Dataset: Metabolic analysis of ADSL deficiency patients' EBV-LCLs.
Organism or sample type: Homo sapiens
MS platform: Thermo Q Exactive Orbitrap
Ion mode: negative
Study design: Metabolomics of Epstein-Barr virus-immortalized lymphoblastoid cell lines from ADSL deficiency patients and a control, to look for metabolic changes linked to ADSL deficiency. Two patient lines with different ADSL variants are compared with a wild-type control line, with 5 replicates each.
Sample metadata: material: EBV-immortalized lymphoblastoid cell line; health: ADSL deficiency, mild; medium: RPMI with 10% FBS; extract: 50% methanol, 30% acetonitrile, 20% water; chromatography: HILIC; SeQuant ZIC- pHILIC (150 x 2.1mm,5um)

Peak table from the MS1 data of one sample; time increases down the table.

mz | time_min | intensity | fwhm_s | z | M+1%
146.908 | 11.68 | 5.1e4 | 11 | - | -
134.047 | 11.70 | 5.0e5 | 29 | - | -
179.049 | 11.70 | 2.2e5 | 11 | - | -
136.991 | 11.70 | 1.9e5 | 8 | - | -
392.566 | 11.70 | 1.5e5 | 6 | - | -
219.164 | 11.70 | 1.2e5 | 30 | - | -
119.035 | 11.70 | 8.7e4 | 57 | - | -
235.014 | 11.70 | 8.7e4 | 10 | - | -
285.021 | 11.70 | 8.4e4 | 10 | - | -
628.557 | 11.70 | 7.4e4 | 6 | - | -
128.072 | 11.70 | 6.9e4 | 25 | - | -
255.088 | 11.70 | 5.2e4 | 18 | - | -
210.029 | 11.72 | 4.5e5 | 9 | - | -
650.040 | 11.72 | 2.9e5 | 11 | 1 | 29
163.061 | 11.72 | 1.5e5 | 76 | - | -
672.021 | 11.72 | 1.2e5 | 13 | - | -
644.024 | 11.72 | 5.9e4 | 10 | - | -
712.041 | 11.72 | 5.4e4 | 9 | - | -
105.936 | 11.74 | 5.5e5 | 46 | - | -
160.025 | 11.74 | 2.6e5 | 10 | - | -
273.038 | 11.74 | 8.4e4 | 9 | - | -
411.090 | 11.74 | 6.9e4 | 11 | - | -
232.010 | 11.74 | 6.7e4 | 6 | - | -
149.045 | 11.74 | 6.5e4 | 52 | - | -
187.036 | 11.74 | 5.8e4 | 6 | - | -
125.036 | 11.74 | 5.6e4 | 16 | - | -
76.970 | 11.76 | 3.6e5 | 9 | - | -
202.072 | 11.76 | 1.1e5 | 23 | - | -
126.905 | 11.78 | 1.5e5 | 47 | - | -
234.922 | 11.78 | 7.6e4 | 14 | - | -
116.935 | 11.78 | 5.4e4 | 20 | - | -
613.141 | 11.80 | 3.7e5 | 10 | 1 | 21
222.915 | 11.80 | 1.6e5 | 15 | - | -
162.960 | 11.83 | 5.5e5 | 39 | - | -
156.943 | 11.83 | 2.6e5 | 44 | - | -
334.897 | 11.83 | 1.9e5 | 10 | - | -
294.904 | 11.83 | 1.7e5 | 12 | - | -
262.908 | 11.83 | 1.1e5 | 14 | - | -
400.868 | 11.83 | 8.3e4 | 9 | - | -
310.902 | 11.83 | 7.6e4 | 18 | - | -
